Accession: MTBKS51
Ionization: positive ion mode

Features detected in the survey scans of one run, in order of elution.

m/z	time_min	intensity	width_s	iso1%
668.592	16.18	6.2e1	3	-
412.368	16.18	6.1e1	7	-
140.995	16.18	5.8e1	12	-
215.125	16.18	3.7e1	16	-
716.696	16.18	3.7e1	6	-
565.540	16.19	1.2e2	7	-
543.441	16.19	1.1e2	3	-
625.517	16.19	8.2e1	13	-
426.391	16.19	7.7e1	4	-
597.609	16.19	5.0e1	6	-
398.356	16.19	4.7e1	5	-
642.552	16.20	1.2e2	4	-
494.455	16.20	1.2e2	8	-
702.542	16.20	1.1e2	7	-
464.407	16.20	1.0e2	14	-
544.474	16.20	8.2e1	5	-
462.392	16.20	8.2e1	8	-
633.609	16.20	7.0e1	5	-
458.353	16.20	5.7e1	19	-
742.630	16.20	5.4e1	4	-
556.583	16.20	4.3e1	7	-
760.591	16.20	3.8e1	4	-
503.422	16.21	1.2e2	19	-
591.547	16.21	1.1e2	6	-
539.522	16.21	9.9e1	12	-
481.433	16.21	8.0e1	6	-
541.555	16.21	4.0e1	3	-
396.331	16.22	1.4e2	5	-
571.462	16.22	1.3e2	44	-
450.384	16.22	1.0e2	4	-
512.513	16.22	9.1e1	22	-
457.344	16.22	8.5e1	5	-
692.685	16.22	7.3e1	4	-
313.236	16.22	6.4e1	41	-
790.580	16.22	5.8e1	11	-
349.278	16.22	5.0e1	8	-
470.358	16.22	4.2e1	5	-
689.663	16.22	3.8e1	5	-
341.275	16.23	5.3e1	3	-
678.691	16.23	4.5e1	3	-
751.516	16.23	3.5e1	4	-
499.513	16.23	3.3e1	3	-
366.310	16.24	1.1e2	4	-
436.373	16.24	1.1e2	14	-
504.429	16.24	9.6e1	7	-
541.438	16.24	9.3e1	6	-
589.451	16.24	8.4e1	5	-
502.417	16.24	7.4e1	9	-
533.479	16.24	7.4e1	3	-
514.413	16.24	6.0e1	6	-
402.283	16.24	5.0e1	5	-
514.517	16.24	4.1e1	4	-
716.684	16.24	4.0e1	4	-
634.611	16.24	1.4e2	13	-
508.470	16.24	1.3e2	12	-
636.634	16.24	1.2e2	13	-
490.417	16.24	1.0e2	11	-
553.442	16.24	8.8e1	3	-
409.346	16.24	8.5e1	13	-
446.338	16.24	7.0e1	4	-
619.446	16.24	6.6e1	3	-
533.372	16.24	6.5e1	4	-
369.308	16.24	5.9e1	7	-
375.272	16.24	5.9e1	4	-
291.250	16.24	5.8e1	36	-
686.652	16.24	5.7e1	5	-
713.622	16.24	4.5e1	3	-
223.987	16.24	3.6e1	5	-
661.470	16.24	3.2e1	3	-
650.648	16.25	1.1e2	33	46
464.399	16.25	9.7e1	4	-
638.652	16.25	8.2e1	5	-
490.425	16.25	8.1e1	4	-
672.528	16.25	6.7e1	2	-
751.533	16.25	4.9e1	6	-
428.411	16.25	3.7e1	4	-
648.632	16.26	1.2e2	32	-
540.546	16.26	1.1e2	18	-
515.418	16.26	1.1e2	21	-
567.554	16.26	1.0e2	7	-
544.453	16.26	1.0e2	7	-
660.627	16.26	8.4e1	3	-
597.493	16.26	8.1e1	7	-
354.284	16.26	7.1e1	7	-
699.569	16.26	7.0e1	5	-
583.581	16.26	6.7e1	5	-
658.619	16.26	6.5e1	12	-
431.333	16.26	5.8e1	5	-
392.291	16.26	5.4e1	5	-
663.458	16.26	4.8e1	4	-
728.589	16.26	4.7e1	5	-
439.388	16.27	1.2e2	29	-
408.355	16.27	9.0e1	38	-
554.453	16.27	7.7e1	6	-
355.289	16.27	6.3e1	4	-
413.286	16.27	5.7e1	6	-
556.575	16.27	5.2e1	6	-
387.271	16.27	4.3e1	7	-
383.330	16.27	3.9e1	4	-
399.371	16.27	3.6e1	4	-
702.689	16.27	3.6e1	6	-
379.301	16.28	1.2e2	36	-
636.624	16.28	1.2e2	4	-
593.568	16.28	1.1e2	22	-
584.490	16.28	1.1e2	8	-
613.501	16.28	1.0e2	6	-
659.529	16.28	9.2e1	4	-
611.518	16.28	7.1e1	4	-
480.430	16.29	1.1e2	11	-
543.444	16.29	1.1e2	6	-
506.459	16.29	1.0e2	13	-
493.434	16.29	1.0e2	3	-
422.362	16.29	9.4e1	9	-
429.313	16.29	8.2e1	7	-
481.440	16.29	7.4e1	12	-
516.433	16.29	7.2e1	8	-
676.663	16.29	6.9e1	7	-
528.547	16.29	4.9e1	7	-
352.299	16.29	4.7e1	4	-
615.512	16.29	1.3e2	7	-
643.209	16.29	1.0e2	4	-
391.291	16.29	1.0e2	23	-
541.436	16.29	8.9e1	7	-
460.373	16.29	8.3e1	15	-
633.591	16.29	8.0e1	8	-
633.155	16.29	7.9e1	4	56
672.637	16.29	6.4e1	5	-
102.091	16.29	4.5e1	16	-
395.334	16.29	4.4e1	9	-
642.212	16.30	1.3e2	4	-
452.397	16.30	1.2e2	26	-
371.097	16.30	1.1e2	3	-
599.495	16.30	1.0e2	9	-
380.322	16.30	9.6e1	6	-
462.385	16.30	8.6e1	24	-
635.621	16.30	7.3e1	6	-
368.305	16.30	6.4e1	20	-
790.601	16.30	4.9e1	6	-
788.597	16.30	4.7e1	5	-
611.185	16.30	4.4e1	6	-
688.511	16.30	3.9e1	7	-
413.272	16.30	3.8e1	5	-
772.602	16.30	3.7e1	4	-
467.414	16.31	1.2e2	10	-
553.534	16.31	1.1e2	4	-
525.420	16.31	8.7e1	8	-
638.646	16.31	8.2e1	10	-
511.492	16.31	7.0e1	5	-
412.378	16.31	6.0e1	9	-
610.490	16.31	5.9e1	4	-
624.520	16.31	5.7e1	5	-
444.347	16.31	4.9e1	4	-
704.685	16.31	4.8e1	3	-
964.730	16.31	4.6e1	3	-
1008.732	16.31	3.6e1	2	-
632.601	16.32	1.2e2	14	-
509.463	16.32	1.1e2	9	-
565.540	16.32	9.9e1	6	-
422.366	16.32	9.7e1	3	-
492.433	16.32	9.5e1	10	-
630.593	16.32	9.2e1	6	-
521.476	16.32	9.1e1	6	-
624.640	16.32	7.5e1	4	-
652.660	16.32	7.5e1	9	-
692.674	16.32	7.3e1	9	-
514.422	16.32	6.5e1	5	-
363.282	16.32	5.6e1	3	-
525.509	16.33	7.9e1	3	-
539.532	16.33	7.8e1	8	-
595.594	16.33	7.3e1	9	-
698.614	16.33	6.8e1	4	-
649.646	16.33	5.6e1	5	-
349.285	16.33	5.5e1	8	-
570.590	16.33	4.7e1	3	-
611.171	16.33	4.4e1	7	-
506.452	16.34	1.0e2	8	-
433.343	16.34	9.6e1	3	-
507.459	16.34	9.5e1	11	-
703.545	16.34	7.3e1	9	-
381.324	16.34	5.1e1	11	-
747.562	16.34	4.6e1	5	-
481.349	16.34	4.4e1	6	-
140.994	16.34	4.3e1	7	-
195.123	16.34	3.6e1	4	-
514.526	16.34	3.5e1	10	-
424.361	16.35	1.3e2	11	-
421.346	16.35	1.1e2	35	-
563.519	16.35	1.0e2	5	-
664.643	16.35	8.5e1	3	-
355.295	16.35	7.3e1	17	-
371.279	16.35	7.0e1	5	-
434.356	16.35	6.3e1	7	-
647.628	16.35	5.9e1	6	-
678.678	16.35	5.6e1	4	-
542.567	16.35	4.2e1	4	-
373.237	16.35	3.2e1	5	-
537.486	16.35	1.4e2	5	-
493.441	16.35	9.1e1	2	-
526.524	16.35	8.1e1	4	-
623.289	16.35	6.0e1	4	-
420.354	16.35	5.1e1	7	-
403.290	16.35	4.7e1	7	-
675.508	16.35	4.3e1	5	-
494.457	16.36	1.1e2	7	-
674.648	16.36	7.6e1	7	-
690.679	16.36	7.4e1	10	-
699.577	16.36	5.6e1	4	-
645.245	16.36	5.2e1	4	-
500.514	16.36	4.5e1	4	-
655.274	16.37	1.4e2	4	-
607.580	16.37	1.3e2	6	-
662.644	16.37	1.0e2	31	-
925.646	16.37	7.9e1	7	-
186.981	16.37	3.6e1	6	-
510.489	16.38	1.4e2	11	-
610.290	16.38	1.3e2	3	-
574.514	16.38	1.3e2	7	-
1213.567	16.38	1.3e2	3	70
545.458	16.38	1.1e2	4	-
466.409	16.38	1.1e2	4	-
433.347	16.38	1.1e2	33	-
605.573	16.38	1.1e2	12	-
533.475	16.38	9.6e1	6	-
630.583	16.38	9.6e1	4	64
519.448	16.38	9.2e1	8	-
462.391	16.38	9.2e1	14	-
504.437	16.38	8.8e1	18	-
446.342	16.38	7.7e1	7	-
575.528	16.38	7.6e1	3	-
688.666	16.38	5.8e1	5	-
583.596	16.38	5.6e1	8	-
671.269	16.38	5.2e1	3	-
398.362	16.38	5.2e1	7	-
622.270	16.38	5.0e1	3	-
686.651	16.38	4.5e1	4	-
760.584	16.38	4.4e1	9	-
405.315	16.38	3.8e1	7	-
473.371	16.39	1.3e2	22	-
522.484	16.39	1.3e2	8	-
920.691	16.39	1.3e2	8	55
357.258	16.39	1.2e2	30	-
525.491	16.39	1.1e2	5	-
367.305	16.39	9.1e1	13	-
581.578	16.39	8.7e1	8	-
676.676	16.39	7.0e1	3	47
579.468	16.39	6.4e1	6	-
103.957	16.39	4.6e1	86	-
634.619	16.40	1.2e2	6	-
656.563	16.40	1.2e2	4	-
593.575	16.40	1.0e2	7	-
469.354	16.40	9.4e1	6	-
660.638	16.40	9.1e1	10	-
742.612	16.40	5.1e1	6	-
969.664	16.40	5.0e1	6	-
182.962	16.40	3.7e1	4	-
587.480	16.40	1.4e2	5	-
411.359	16.40	1.2e2	16	-
558.473	16.40	9.9e1	12	-
490.420	16.40	9.5e1	6	-
518.455	16.40	9.2e1	6	-
497.370	16.40	7.0e1	6	-
394.340	16.40	7.0e1	10	-
630.472	16.40	6.9e1	9	-
970.683	16.40	4.1e1	6	-
724.620	16.40	3.7e1	3	-
359.242	16.40	3.6e1	8	-
568.572	16.41	1.4e2	16	-
448.377	16.41	9.4e1	9	-
481.429	16.41	9.0e1	6	-
488.400	16.41	7.9e1	14	-
500.409	16.41	7.5e1	11	-
354.286	16.41	6.8e1	25	-
584.610	16.41	3.7e1	3	-
622.618	16.42	1.3e2	9	-
527.432	16.42	1.2e2	7	-
881.617	16.42	1.1e2	8	-
567.564	16.42	8.8e1	8	-
495.448	16.42	8.5e1	8	-
660.492	16.42	6.1e1	5	-
420.349	16.42	6.1e1	6	-
381.323	16.42	6.1e1	3	-
615.497	16.43	1.2e2	10	-
505.431	16.43	1.0e2	4	-
493.439	16.43	9.3e1	3	-
380.323	16.43	9.1e1	4	-
523.494	16.43	8.8e1	3	-
686.530	16.43	8.3e1	7	-
502.413	16.43	8.2e1	5	-
644.501	16.43	7.9e1	5	-
495.456	16.43	7.5e1	5	-
409.351	16.43	7.4e1	5	-
714.577	16.43	5.6e1	6	-
417.305	16.43	5.4e1	7	-
890.683	16.43	5.3e1	7	-
598.604	16.43	4.7e1	5	-
414.394	16.43	3.4e1	6	-
648.635	16.44	1.2e2	10	-
499.392	16.44	1.2e2	9	-
450.390	16.44	1.1e2	53	-
560.493	16.44	1.1e2	3	-
626.531	16.44	1.0e2	3	-
509.466	16.44	9.6e1	6	-
530.447	16.44	9.4e1	7	-
515.419	16.44	9.3e1	11	-
625.517	16.44	8.8e1	6	-
434.363	16.44	8.1e1	28	-
617.458	16.44	6.9e1	4	-
368.307	16.44	6.7e1	18	-
652.673	16.44	6.1e1	6	-
513.516	16.44	4.4e1	5	-
338.335	16.44	4.1e1	3	-
545.451	16.45	1.3e2	3	-
546.473	16.45	1.2e2	5	-
533.465	16.45	1.1e2	10	-
619.581	16.45	8.2e1	11	-
419.333	16.45	7.8e1	8	-
526.538	16.45	7.0e1	5	-
436.377	16.46	1.1e2	23	-
609.604	16.46	9.0e1	9	-
644.607	16.46	7.5e1	15	-
474.381	16.46	6.5e1	5	-
687.532	16.46	5.7e1	6	-
682.601	16.46	5.6e1	4	-
441.354	16.46	1.3e2	8	-
480.427	16.46	1.2e2	4	-
439.388	16.46	1.2e2	9	-
464.399	16.46	1.0e2	7	-
422.365	16.46	8.8e1	18	-
525.500	16.46	8.6e1	3	-
486.389	16.46	7.5e1	14	-
846.651	16.46	6.8e1	8	-
403.299	16.46	6.2e1	5	-
853.581	16.46	5.6e1	4	-
353.287	16.46	5.5e1	20	-
405.317	16.46	5.4e1	4	-
690.672	16.46	5.2e1	4	-
663.468	16.46	5.1e1	5	-
349.285	16.46	5.1e1	23	-
382.332	16.46	4.5e1	7	-
406.333	16.46	4.3e1	4	-
375.266	16.46	4.3e1	2	-
484.487	16.46	4.2e1	4	-
611.632	16.46	3.2e1	3	-
455.382	16.47	1.3e2	4	-
480.434	16.47	1.1e2	5	-
409.354	16.47	8.1e1	6	-
652.651	16.47	7.7e1	7	-
729.590	16.47	6.3e1	4	-
666.674	16.47	5.8e1	6	-
472.370	16.47	5.1e1	10	-
678.688	16.47	4.6e1	7	-
718.543	16.47	4.1e1	5	-
378.309	16.47	3.9e1	5	-
512.411	16.48	1.3e2	22	-
582.584	16.48	1.3e2	16	-
685.526	16.48	1.2e2	8	-
584.479	16.48	1.0e2	5	-
553.541	16.48	9.2e1	6	-
660.624	16.48	9.0e1	5	-
506.455	16.48	8.6e1	5	-
397.341	16.48	7.2e1	10	-
834.640	16.48	6.0e1	8	-
444.343	16.48	5.4e1	5	-
402.291	16.48	5.1e1	12	-
352.301	16.48	4.6e1	9	-
542.564	16.48	4.5e1	10	-
458.353	16.48	4.5e1	3	-
322.296	16.48	4.3e1	10	-
584.603	16.48	3.8e1	5	-
556.445	16.49	1.4e2	4	-
685.538	16.49	1.3e2	4	-
636.633	16.49	1.0e2	3	-
366.316	16.49	1.0e2	9	-
641.536	16.49	9.0e1	14	-
730.460	16.49	7.7e1	4	-
751.534	16.49	6.2e1	4	-
809.554	16.49	6.1e1	6	-
363.283	16.49	5.5e1	5	-
381.312	16.49	5.1e1	4	-
384.350	16.49	4.7e1	4	-
612.633	16.49	3.8e1	5	-
479.422	16.50	1.2e2	3	-
557.448	16.50	1.2e2	3	-
494.449	16.50	1.2e2	11	-
596.598	16.50	1.1e2	6	-
616.568	16.50	1.0e2	8	-
703.553	16.50	9.9e1	11	-
610.608	16.50	9.8e1	6	-
457.349	16.50	8.1e1	4	-
802.617	16.50	7.5e1	8	63
794.575	16.50	6.6e1	5	-
461.265	16.50	4.0e1	5	-
723.474	16.50	3.4e1	2	-
642.556	16.51	1.2e2	4	-
517.431	16.51	1.1e2	6	-
790.597	16.51	9.7e1	5	-
521.473	16.51	8.8e1	3	-
663.623	16.51	8.2e1	4	-
654.575	16.51	8.1e1	5	-
389.282	16.51	7.2e1	7	-
